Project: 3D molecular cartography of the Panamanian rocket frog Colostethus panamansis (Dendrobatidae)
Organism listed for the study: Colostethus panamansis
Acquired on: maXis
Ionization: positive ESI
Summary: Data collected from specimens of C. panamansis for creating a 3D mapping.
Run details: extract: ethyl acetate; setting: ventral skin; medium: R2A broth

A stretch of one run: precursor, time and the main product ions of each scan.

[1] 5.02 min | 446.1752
152.055	999
285.892	542
314.109	467
194.067	354
176.053	248
278.085	220
296.099	169
267.883	167
249.874	157
190.963	147

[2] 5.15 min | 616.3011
213.015	999
580.253	627
598.260	472
227.073	420
336.908	328
113.033	280
502.217	230
98.985	221
304.165	183
324.847	182

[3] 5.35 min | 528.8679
270.930	999
350.897	256
252.915	230
234.910	139
332.887	104
190.963	75
288.931	55
136.930	38
419.200	31
117.096	29

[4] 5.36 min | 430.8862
270.927	999
252.918	299
234.906	204
190.962	193
172.953	121
154.940	106
288.936	95
136.931	65
216.895	56
199.107	46

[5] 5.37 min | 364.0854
152.056	999
285.895	510
267.884	347
249.874	266
153.038	98
281.156	92
329.173	82
231.866	77
142.066	60
156.081	54

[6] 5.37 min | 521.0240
213.016	999
227.064	251
325.044	173
98.984	161
113.032	160
323.837	112
214.018	91
324.839	90
115.039	84
231.023	75

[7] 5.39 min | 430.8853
270.929	999
252.919	278
234.905	260
350.895	175
190.961	121
332.884	79
288.938	78
136.933	66
187.106	61
272.936	50

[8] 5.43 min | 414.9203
120.966	999
336.903	150
318.891	138
218.944	135
244.129	101
189.086	85
254.953	84
256.940	65
138.973	60
149.057	60

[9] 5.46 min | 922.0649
430.862	999
445.827	537
790.021	473
784.335	442
350.896	433
356.162	404
448.867	401
433.970	398
338.909	372
360.207	341

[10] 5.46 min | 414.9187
120.966	999
218.948	176
318.893	133
336.901	88
171.085	87
149.064	73
334.918	70
245.135	67
127.086	64
211.103	63

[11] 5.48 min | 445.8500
285.893	999
267.882	549
152.059	427
249.873	322
347.849	218
190.961	197
365.867	177
270.927	173
314.114	98
250.879	94

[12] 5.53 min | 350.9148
270.929	999
190.963	340
252.916	327
136.929	221
172.953	123
234.908	122
211.109	112
250.878	87
232.097	84
154.937	80

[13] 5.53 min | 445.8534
285.895	999
365.862	387
267.885	378
249.878	363
347.856	208
152.059	138
270.927	138
268.884	93
312.089	86
363.867	82

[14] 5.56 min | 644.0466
365.862	999
347.856	522
445.829	380
249.874	318
285.892	281
267.879	197
348.031	177
270.893	175
368.871	160
268.889	126

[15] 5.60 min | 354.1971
211.108	999
144.079	290
212.114	226
183.115	212
97.049	122
274.916	122
267.888	112
195.107	112
246.907	108
265.887	108

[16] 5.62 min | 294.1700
230.141	999
276.145	409
258.135	348
98.984	246
212.130	178
259.140	146
161.069	145
231.146	115
138.051	97
156.105	87

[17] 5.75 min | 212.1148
125.070	999
195.076	502
153.058	108
184.954	97
183.150	60
126.073	55
151.045	48
98.980	47
98.057	41
166.946	39

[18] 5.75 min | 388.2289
179.118	999
304.165	735
209.129	520
238.152	388
306.184	259
181.139	227
207.113	218
125.073	191
239.159	163
112.075	110

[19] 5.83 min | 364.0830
152.057	999
285.894	155
267.877	133
97.028	102
228.046	91
110.063	83
219.120	70
230.138	65
193.971	63
166.019	58

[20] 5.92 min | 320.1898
261.122	999
233.128	453
262.124	215
234.131	107
98.061	98
216.104	71
127.083	62
137.076	59
132.070	52
136.075	52

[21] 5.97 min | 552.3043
516.254	999
534.270	253
514.240	243
306.180	205
498.245	192
496.236	188
181.133	162
515.246	153
209.130	142
436.206	135

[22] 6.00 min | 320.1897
261.124	999
233.127	369
262.127	186
216.102	135
303.146	73
136.074	73
260.139	68
188.107	48
155.081	46
232.151	31

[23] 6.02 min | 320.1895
261.123	999
233.127	382
216.103	141
262.126	131
136.075	111
303.146	80
188.107	66
98.061	54
234.133	52
260.136	41

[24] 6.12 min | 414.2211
136.062	999
268.103	231
137.066	197
199.109	130
143.079	119
155.078	108
196.952	102
304.165	98
209.084	90
127.043	88

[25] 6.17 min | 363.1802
152.056	999
249.068	515
231.062	176
134.045	136
196.136	120
203.065	108
110.033	103
357.689	103
238.122	100
200.147	88

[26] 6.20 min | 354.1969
211.108	999
136.078	270
136.056	250
264.921	170
183.113	169
212.108	149
110.063	134
147.073	134
268.103	131
165.100	120

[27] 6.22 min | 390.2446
181.132	999
209.129	842
306.184	691
211.148	398
207.114	370
238.156	356
179.117	277
304.166	264
307.185	181
183.151	172

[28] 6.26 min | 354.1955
211.108	999
136.071	228
165.105	197
141.067	183
183.115	181
195.111	154
320.935	124
110.072	113
211.143	108
260.165	83

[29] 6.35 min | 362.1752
152.056	999
110.070	329
202.125	130
249.077	108
153.059	102
317.677	97
230.138	94
135.033	92
296.678	91
156.073	88

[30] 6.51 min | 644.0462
375.975	999
177.059	729
98.072	503
304.099	503
249.886	481
490.706	441
473.009	438
525.251	416
463.709	412
480.566	401

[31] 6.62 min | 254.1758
195.113	999
155.081	322
167.118	260
125.073	165
196.117	128
194.131	68
127.098	54
193.097	38
122.094	36
166.134	32

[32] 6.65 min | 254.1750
195.113	999
167.118	268
196.115	183
155.081	175
194.132	77
125.073	72
98.061	36
122.096	30

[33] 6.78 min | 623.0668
540.007	999
477.989	435
558.015	325
475.994	255
393.972	244
455.988	241
413.977	167
331.956	141
541.010	138
415.971	130

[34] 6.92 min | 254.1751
195.113	999
167.117	305
136.062	237
125.071	172
196.116	125
98.059	82
137.064	66
194.128	35
168.123	20

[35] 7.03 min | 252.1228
136.061	999
195.113	622
167.117	132
137.064	77
125.070	67
98.061	45
194.131	40
168.120	21
196.111	21

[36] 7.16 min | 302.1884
189.086	999
190.094	126
188.928	125
273.076	79
163.106	77
191.068	71
224.935	71
107.079	70
266.155	69
158.093	66

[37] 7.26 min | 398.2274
195.113	999
196.114	138
212.138	116
266.983	83
125.071	81
167.111	79
360.177	75
129.066	72
254.165	72
251.145	69

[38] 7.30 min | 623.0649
540.005	999
477.988	395
558.017	347
475.995	234
455.988	226
393.970	217
413.977	151
415.972	149
331.955	144
541.009	131

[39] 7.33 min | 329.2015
127.088	999
155.080	654
169.130	271
231.093	164
175.104	108
156.085	106
272.161	102
149.061	98
170.132	91
102.051	82

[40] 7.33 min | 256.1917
197.128	999
169.135	619
195.115	252
127.085	191
113.032	163
152.115	113
198.129	105
124.110	99
170.137	98
164.104	95

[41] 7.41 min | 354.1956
211.108	999
183.116	180
212.111	115
122.096	90
137.074	80
125.074	80
340.091	80
130.049	76
166.107	75
269.132	72

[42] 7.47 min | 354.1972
211.108	999
212.113	182
136.077	89
265.898	74
110.062	73
172.953	70
195.116	66
230.102	66
204.104	64
96.040	63

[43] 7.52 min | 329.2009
127.086	999
155.082	666
272.163	264
169.130	225
226.155	158
149.058	157
128.069	112
128.087	80
210.121	78
239.113	76

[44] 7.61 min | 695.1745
136.062	999
348.071	706
622.029	262
349.076	126
623.031	112
536.512	46
446.207	41
137.060	37
624.027	33
386.102	31

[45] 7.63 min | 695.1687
348.072	999
136.062	898
622.033	313
349.073	115
623.034	76
137.069	39
477.998	33
520.731	30
673.969	29
609.322	26

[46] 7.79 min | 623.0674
540.007	999
477.989	398
558.016	318
475.995	230
393.972	223
455.988	197
415.972	144
413.977	134
331.954	126
541.010	112

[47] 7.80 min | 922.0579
348.061	999
370.053	734
321.075	705
408.224	554
823.041	508
828.801	497
571.991	491
231.122	457
767.026	457
147.111	439

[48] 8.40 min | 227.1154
181.098	999
183.112	858
137.108	723
209.090	205
125.071	123
153.104	98
116.069	87
182.103	81
114.053	66
210.100	44

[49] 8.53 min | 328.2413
169.133	999
183.149	337
231.170	162
197.127	151
170.137	100
184.152	70
181.095	55
211.144	45
232.174	24

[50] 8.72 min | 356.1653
181.098	999
209.091	267
245.109	153
182.100	107
148.060	99
183.152	93
102.058	90
178.074	79
150.057	67
130.053	66

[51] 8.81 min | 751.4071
489.236	999
263.141	979
326.175	728
261.124	713
233.130	524
197.128	455
360.191	449
169.134	438
166.086	405
490.244	320

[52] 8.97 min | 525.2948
244.130	999
147.076	354
261.123	249
227.104	197
245.127	173
262.128	117
226.121	112
120.080	95
245.095	94
183.147	68

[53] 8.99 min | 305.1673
112.076	999
208.097	494
162.090	396
259.144	171
144.081	164
120.079	111
113.079	88
144.103	84
209.099	82
162.063	71

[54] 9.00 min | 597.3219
229.155	999
369.144	380
241.089	238
258.111	194
230.155	176
323.135	171
155.080	166
230.110	160
102.051	157
427.250	144

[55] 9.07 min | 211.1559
154.074	999
183.149	331
138.127	320
114.089	262
167.064	133
155.155	124
185.071	122
194.114	119
155.076	111
153.067	104

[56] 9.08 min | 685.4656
211.144	999
183.149	871
245.130	580
441.306	572
217.134	414
231.171	398
324.228	370
455.263	283
342.182	254
212.148	170

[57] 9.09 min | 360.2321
201.122	999
184.098	211
183.113	210
155.118	166
202.125	144
229.118	118
249.083	98
209.052	92
273.121	91
132.100	83

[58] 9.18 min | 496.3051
183.149	999
266.113	804
351.203	736
183.078	272
238.120	170
352.205	140
184.154	128
379.199	80
267.116	75
169.060	68

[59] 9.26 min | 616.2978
166.053	999
338.135	791
197.128	634
215.140	500
209.092	403
102.056	383
279.138	364
423.224	290
424.223	245
210.094	221

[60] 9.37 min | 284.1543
130.064	999
170.064	243
221.069	155
159.085	127
257.084	119
104.061	115
170.916	115
267.080	113
175.087	103
193.073	101
